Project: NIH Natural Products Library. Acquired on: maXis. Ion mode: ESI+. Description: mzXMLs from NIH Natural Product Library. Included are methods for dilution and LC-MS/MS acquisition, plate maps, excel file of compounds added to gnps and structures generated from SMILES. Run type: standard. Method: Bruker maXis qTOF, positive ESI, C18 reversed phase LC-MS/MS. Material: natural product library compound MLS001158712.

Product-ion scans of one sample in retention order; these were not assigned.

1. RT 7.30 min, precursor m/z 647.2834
{"moz": [118.996,121.014,128.946,134.012,137.007,138.007,140.011,146.972,152.992,184.888,187.128,198.119,219.066,226.944,238.905,263.980,289.118,311.930,329.193,354.303,356.258,362.775,374.267,391.301,397.900,501.328,516.951,527.375,537.404,560.777,561.388,562.168,562.404,562.900,604.413,645.494], "intensity": [519,653,400,666,812,386,413,519,533,400,533,599,360,573,573,599,400,772,639,666,586,360,519,439,573,506,519,733,586,400,999,466,360,560,519,519]}

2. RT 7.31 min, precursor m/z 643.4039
{"moz": [97.082,104.984,117.055,121.013,130.158,133.085,137.008,138.010,153.000,153.075,155.012,158.957,170.993,243.930,247.202,283.089,283.258,309.975,328.139,334.861,359.322,391.297,410.149,474.206,487.302,524.468,528.381,537.386,561.389,573.465,600.475,603.234,629.884,640.924,641.433,641.596], "intensity": [659,521,500,595,436,383,383,691,478,436,500,478,404,425,468,563,584,393,478,436,531,372,457,330,351,361,330,404,372,383,404,436,468,425,999,330]}

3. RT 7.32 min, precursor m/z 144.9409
{"moz": [103.955,105.957,121.968,122.961], "intensity": [457,323,999,447]}

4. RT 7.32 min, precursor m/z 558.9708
{"moz": [121.063,122.108,184.886,218.915,227.133,235.142,250.139,252.873,280.943,286.949,301.043,301.225,328.915,330.086,357.141,417.323,490.263,506.896,517.531,526.873,535.293,556.347,557.376], "intensity": [779,764,999,632,529,323,573,485,617,588,352,470,735,162,544,470,529,455,544,397,705,308,617]}

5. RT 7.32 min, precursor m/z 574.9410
{"moz": [121.061,146.974,255.860,280.866,295.211,320.862,338.843,351.835,361.207,375.230,409.134,412.923,413.287,424.780,435.005,437.237,462.294,527.371,540.357,540.833,557.526,571.423,573.303,573.384], "intensity": [999,721,795,388,537,703,685,833,740,555,555,333,537,333,555,833,500,555,740,629,685,833,925,814]}

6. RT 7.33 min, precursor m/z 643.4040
{"moz": [119.001,121.017,137.012,138.014,139.136,153.004,155.024,174.012,184.886,185.891,211.129,217.006,252.873,265.016,282.838,283.259,301.205,312.289,338.257,353.057,389.269,391.318,392.311,393.312,407.325,407.731,474.102,566.893,596.678,612.893,640.287,640.415,640.921,641.423,641.460,643.408], "intensity": [801,999,554,336,673,475,465,376,366,445,317,435,317,277,287,910,376,425,524,376,415,623,386,386,297,475,277,415,356,336,366,495,386,475,435,554]}

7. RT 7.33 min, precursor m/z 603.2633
{"moz": [121.068,153.983,180.982,184.888,195.001,195.991,197.854,214.984,233.914,237.118,247.005,254.994,268.808,305.298,314.833,336.743,337.167,364.190,439.091,456.340,474.094,503.028,517.363,518.378,538.398,558.367,562.372,563.604,563.869,567.898,569.873,573.780,590.553,598.682,600.632,601.465], "intensity": [706,809,689,982,551,465,775,586,844,431,689,689,603,999,569,431,793,827,793,586,689,551,465,482,741,551,551,895,482,586,654,654,637,396,465,637]}

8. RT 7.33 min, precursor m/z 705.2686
{"moz": [133.065,144.988,158.967,178.967,184.883,226.952,228.988,241.100,265.953,286.222,291.886,298.988,332.818,346.799,350.154,352.175,369.187,371.167,402.779,423.264,435.799,436.360,524.286,537.373,560.622,574.409,585.144,593.405,641.471,645.019,650.378,662.468,670.885,676.206,695.874,701.966], "intensity": [411,420,999,401,345,579,243,290,308,439,252,504,280,290,392,327,280,336,373,318,336,355,271,261,261,299,290,373,308,467,261,486,327,318,252,373]}

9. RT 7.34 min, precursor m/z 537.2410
{"moz": [133.104,211.051,215.125,266.997,281.043,282.045,285.028,314.809,333.185,369.207,375.767,378.383,394.209,395.079,421.207,443.117,458.392,470.776,479.068,499.859,506.211,506.498,534.392,535.372], "intensity": [773,547,644,725,644,870,419,725,628,999,612,644,532,564,515,677,532,564,709,547,354,628,500,596]}

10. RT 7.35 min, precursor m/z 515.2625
{"moz": [115.020,143.016,145.009,153.024,159.007,160.895,162.026,191.036,203.186,268.889,296.889,337.167,340.296,347.812,350.374,389.313,477.180,477.350,489.004,513.356,513.740], "intensity": [979,734,898,999,734,836,816,795,591,469,102,428,795,489,653,857,449,816,326,775,245]}

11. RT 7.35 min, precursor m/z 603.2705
{"moz": [146.118,179.003,186.888,197.015,198.011,211.008,251.126,263.099,264.100,267.097,292.162,311.818,321.950,345.211,350.271,376.191,382.794,429.969,451.290,486.380,509.283,517.183,517.366,537.389,538.365,538.399,538.437,538.970,573.332,573.437,601.482], "intensity": [70,802,422,774,394,577,436,478,647,591,394,394,563,464,183,450,380,633,253,324,844,352,605,999,394,478,492,127,717,127,746]}

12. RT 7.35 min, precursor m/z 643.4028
{"moz": [118.996,121.014,122.018,137.008,139.005,147.027,153.005,171.011,172.015,173.016,228.997,240.915,255.228,259.114,283.262,283.863,284.259,284.833,309.121,343.151,344.845,357.130,371.155,373.291,375.285,391.307,392.312,423.211,537.396,578.744,640.407,640.645,640.882,640.937,641.345,641.430], "intensity": [294,999,294,612,341,271,287,310,325,457,248,341,356,341,302,325,294,271,294,256,248,256,349,310,333,325,426,271,372,279,341,240,418,294,225,728]}

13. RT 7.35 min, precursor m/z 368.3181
{"moz": [95.080,161.932,163.058,210.121,246.814,278.972,285.996,311.181,324.329], "intensity": [999,603,981,622,641,453,867,829,735]}

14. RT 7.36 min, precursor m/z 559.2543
{"moz": [106.121,145.101,194.027,231.065,248.151,252.863,277.077,282.273,283.270,312.293,321.301,331.820,353.177,353.652,410.093,451.164,516.296,525.321,526.330,551.513,553.089,556.845,557.413,557.446], "intensity": [416,791,687,645,437,812,937,291,520,333,500,208,645,458,999,874,791,791,916,291,354,895,604,541]}

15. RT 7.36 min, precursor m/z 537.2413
{"moz": [135.081,167.147,184.889,186.885,221.135,241.008,250.183,251.959,256.991,259.120,259.810,303.066,306.896,331.161,359.802,369.195,371.155,398.401,427.302,435.342,467.689,472.877,477.993,492.469,509.220,534.350], "intensity": [661,589,571,696,571,910,839,571,571,464,946,625,589,589,464,607,714,553,482,678,999,732,535,714,661,625]}

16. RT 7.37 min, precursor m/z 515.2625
{"moz": [104.999,107.970,115.020,133.033,133.923,136.110,143.016,149.112,189.874,205.251,215.189,222.897,226.222,226.956,242.840,269.872,299.063,299.242,314.089,339.066,344.189,361.105,372.145,382.665,404.214,429.317,434.371,456.301,507.282,510.375,513.406], "intensity": [225,245,390,344,146,331,999,245,192,139,212,258,152,278,258,271,265,251,265,139,258,298,126,212,185,265,218,225,271,86,258]}

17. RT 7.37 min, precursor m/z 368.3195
{"moz": [97.064,236.999,268.269,301.216,324.333,366.157], "intensity": [784,856,553,535,999,624]}

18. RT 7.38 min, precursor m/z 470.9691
{"moz": [116.059,117.057,130.991,153.004,155.168,172.115,182.945,189.074,261.059,294.883,298.300,375.119,378.410,386.173,394.158,405.736,469.395], "intensity": [999,561,475,463,207,829,487,463,378,414,451,731,463,536,317,158,366]}

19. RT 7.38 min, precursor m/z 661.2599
{"moz": [106.070,121.009,123.117,185.886,281.257,292.836,294.131,299.119,310.319,327.066,335.857,341.170,346.777,371.163,373.186,376.376,378.236,385.376,452.056,465.982,483.671,483.702,490.135,531.451,531.570,537.400,543.387,549.491,551.330,558.913,604.555,616.465,625.870,658.458,658.555,659.363], "intensity": [680,574,999,510,786,701,829,977,659,531,510,914,744,659,935,617,786,701,574,553,829,361,722,914,383,977,808,765,659,510,446,425,553,531,553,446]}

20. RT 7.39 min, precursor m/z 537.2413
{"moz": [125.060,169.075,184.886,187.076,189.901,201.259,215.055,221.790,228.943,243.943,265.023,267.023,283.052,349.004,357.932,362.006,368.362,369.209,370.210,385.232,439.217,447.426,455.941,491.264,534.277,534.875], "intensity": [802,999,704,639,557,590,655,524,590,639,540,524,704,786,590,622,655,819,721,721,557,786,721,573,655,671]}

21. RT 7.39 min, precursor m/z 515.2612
{"moz": [104.022,105.003,107.966,115.019,128.062,133.026,143.016,144.014,144.909,145.011,160.078,161.024,172.122,180.047,184.899,189.118,200.867,204.875,213.121,239.253,276.018,282.186,288.151,307.025,359.198,370.347,403.922,426.789,483.299,497.131,508.256,513.356], "intensity": [128,360,220,276,140,168,999,140,184,312,148,192,184,188,144,160,168,164,128,148,144,136,140,152,144,152,152,124,204,136,228,160]}

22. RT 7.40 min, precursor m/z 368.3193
{"moz": [193.152,209.087,301.222,323.137,324.315,325.319,327.747,331.378,336.243,340.138,362.059], "intensity": [478,811,565,782,478,478,680,594,999,275,290]}

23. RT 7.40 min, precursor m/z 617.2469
{"moz": [107.964,142.930,144.086,164.929,178.948,184.883,230.989,240.960,242.958,251.091,265.098,301.201,310.319,332.299,335.055,337.358,339.246,349.209,365.236,376.323,409.145,410.187,412.176,447.224,457.255,463.104,508.220,537.411,563.458,574.157,577.261,577.326,584.370,584.860,614.466,615.424], "intensity": [552,552,526,460,421,394,657,999,618,421,500,513,526,381,578,500,578,539,381,421,447,421,526,381,631,394,500,421,381,526,671,460,513,500,539,592]}

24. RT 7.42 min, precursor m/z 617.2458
{"moz": [134.940,155.072,168.940,170.936,178.943,180.956,183.937,185.859,186.951,214.055,216.981,235.006,240.957,267.872,279.351,329.112,330.907,337.357,348.060,410.141,411.138,413.170,439.167,450.171,476.298,515.329,528.281,543.698,569.341,577.347,578.338,578.539,579.334,580.330,582.749,615.433], "intensity": [666,754,771,683,666,754,999,561,824,666,718,438,543,420,385,701,683,456,368,666,631,631,420,368,824,526,613,893,385,648,561,648,648,473,280,683]}

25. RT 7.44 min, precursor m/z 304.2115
{"moz": [131.958,162.934,180.945,212.233,213.237,273.119,275.152,287.162], "intensity": [196,744,881,725,999,783,196,862]}

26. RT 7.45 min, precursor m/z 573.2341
{"moz": [127.035,167.902,184.878,215.125,218.927,240.961,244.123,281.047,282.069,292.914,293.879,306.861,342.097,348.788,350.989,372.199,389.183,409.147,424.522,432.817,455.333,473.102,505.316,540.343,541.361,548.857,555.563,569.669,569.859,571.347,571.409,573.242], "intensity": [203,376,420,550,376,999,608,318,405,724,535,521,376,666,550,579,463,405,622,391,463,391,478,564,695,854,463,593,521,955,535,159]}

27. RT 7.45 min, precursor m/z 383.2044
{"moz": [123.036,169.090,184.891,194.171,242.946,272.777,325.334,339.177], "intensity": [659,681,659,106,999,744,489,616]}

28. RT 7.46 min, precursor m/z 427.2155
{"moz": [121.081,140.995,174.156,174.985,181.050,185.043,209.856,217.120,238.217,286.114,301.205,311.299,342.182,348.116,385.176,414.474,425.304], "intensity": [666,583,250,428,321,392,345,131,511,464,333,999,285,369,357,535,333]}

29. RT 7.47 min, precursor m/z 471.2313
{"moz": [116.051,116.068,137.913,172.116,172.184,174.125,181.004,189.008,207.077,208.906,244.938,256.832,347.192,349.190,366.165,367.262,425.330,469.287,469.348,469.404], "intensity": [893,191,276,999,266,106,446,372,308,53,563,510,436,489,128,213,319,330,191,255]}

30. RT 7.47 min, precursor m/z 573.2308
{"moz": [106.064,111.047,168.940,184.886,186.945,190.824,199.170,216.927,240.958,252.882,265.146,296.875,322.990,347.864,371.163,409.151,434.923,445.286,487.210,487.368,489.330,510.286,533.741,550.649,569.997,570.439,570.852,571.323,571.394], "intensity": [878,999,484,711,636,121,560,454,787,454,590,711,651,742,439,484,711,378,318,651,575,772,76,424,620,363,726,469,469]}

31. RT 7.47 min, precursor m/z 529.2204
{"moz": [115.024,119.869,135.079,142.937,143.013,184.886,190.845,194.063,256.918,259.082,260.821,260.972,294.340,309.202,311.298,427.883,434.238,466.812,481.219,525.298,526.279,526.407,527.298,527.343,527.349,527.444], "intensity": [961,188,678,754,792,490,94,754,94,584,999,829,792,754,660,245,810,584,716,660,490,735,603,810,735,509]}

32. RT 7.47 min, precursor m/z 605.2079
{"moz": [128.946,129.997,162.939,173.113,176.946,185.156,209.940,220.849,226.942,232.956,236.937,260.934,284.860,298.861,300.963,329.118,338.122,350.169,356.826,367.114,370.236,401.139,424.772,463.185,475.065,476.706,485.371,517.364,534.695,537.397,538.394,539.385,573.881,603.342,603.433,603.479], "intensity": [258,276,281,166,149,264,264,201,212,201,247,218,184,166,195,178,166,212,235,155,258,190,212,224,149,218,241,166,155,999,712,276,201,212,299,207]}

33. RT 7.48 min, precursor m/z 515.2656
{"moz": [105.000,115.019,117.020,133.030,133.104,134.029,134.072,143.015,144.017,145.011,157.063,158.962,161.023,184.889,185.186,222.986,246.923,252.870,258.819,263.855,287.236,348.235,430.262,453.721,471.208,473.345,496.390], "intensity": [193,351,248,317,141,124,55,999,224,114,138,145,134,124,134,148,131,100,110,100,152,103,155,152,103,110,65]}

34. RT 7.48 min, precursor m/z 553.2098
{"moz": [171.068,185.886,212.941,225.941,235.170,256.840,263.044,277.170,280.213,294.982,298.355,299.356,315.159,343.335,374.145,386.158,419.257,431.890,473.210,478.015,486.257,502.699,507.197,516.373,518.234,520.856,541.501,550.624,551.357,551.631], "intensity": [395,541,333,219,312,52,135,406,250,416,541,541,250,291,291,416,479,52,312,52,385,323,114,385,343,219,219,999,385,364]}

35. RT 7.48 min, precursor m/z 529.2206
{"moz": [140.147,143.018,155.965,158.957,222.954,312.303,343.261,371.155,413.106,424.473,445.277,472.305,475.430,486.341,486.371,487.311,496.151,498.068,524.090,525.038,526.284,526.330,526.380,526.439,527.294], "intensity": [964,719,999,421,88,543,631,333,736,877,806,473,701,88,543,613,877,561,579,333,561,666,438,403,491]}

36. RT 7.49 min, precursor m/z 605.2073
{"moz": [97.104,164.983,166.965,181.015,184.883,185.119,197.978,199.094,200.864,210.997,215.984,238.994,288.824,310.298,327.120,333.836,385.822,402.823,423.150,437.279,490.819,517.373,537.390,537.484,538.393,540.390,545.454,550.704,562.797,569.878,591.701,601.677,602.487,603.380,603.415,603.421], "intensity": [205,263,214,210,166,156,146,190,156,146,151,166,141,151,210,136,156,166,190,146,175,249,999,156,497,146,161,239,180,171,205,161,292,180,327,224]}

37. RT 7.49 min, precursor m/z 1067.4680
{"moz": [158.962,177.058,242.847,285.122,304.124,304.975,315.176,332.822,355.125,355.177,356.067,362.908,370.922,379.984,383.328,392.047,395.807,416.868,423.207,470.159,474.961,487.149,499.068,505.044,537.416,538.411,539.386,551.408,553.364,554.379,555.370,556.394,557.380,691.356,750.821,838.588], "intensity": [221,259,282,305,336,359,214,214,297,267,336,389,328,275,259,427,328,305,221,206,305,244,320,313,336,602,351,282,999,214,450,221,259,282,297,221]}

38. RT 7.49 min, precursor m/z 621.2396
{"moz": [120.941,150.931,153.993,170.941,189.954,196.022,227.911,233.920,235.014,240.961,242.956,282.965,310.309,311.289,312.296,330.101,337.361,340.354,343.136,355.234,371.159,390.354,391.007,409.147,411.147,441.853,443.264,505.357,537.397,567.661,577.330,579.348,580.321,582.356,618.622,619.459], "intensity": [353,343,363,434,373,343,494,444,394,999,777,424,363,737,343,535,343,373,363,444,353,373,333,384,787,464,474,484,878,464,777,353,363,404,363,918]}

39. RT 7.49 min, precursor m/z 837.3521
{"moz": [140.143,158.957,212.982,226.948,226.990,233.908,252.873,259.912,265.967,310.933,325.269,381.141,385.169,396.818,402.843,405.119,406.980,415.183,430.906,458.903,463.207,496.293,526.690,529.728,532.089,537.384,538.407,539.400,579.808,588.437,594.672,604.340,675.058,721.234,800.080,835.652], "intensity": [753,719,473,999,508,753,543,631,684,526,491,596,824,473,648,631,684,789,596,561,631,508,543,736,508,964,666,491,578,631,666,596,491,841,613,526]}

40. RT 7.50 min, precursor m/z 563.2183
{"moz": [129.990,154.102,158.965,184.889,194.915,203.246,246.883,282.264,283.277,310.295,346.788,366.405,433.235,477.193,514.385,522.474,532.365,534.755,551.317,559.511,560.246,560.364,560.423,561.394,561.561,561.707], "intensity": [379,379,250,314,277,342,342,296,314,139,314,379,129,287,268,83,351,129,46,120,111,241,389,999,185,231]}
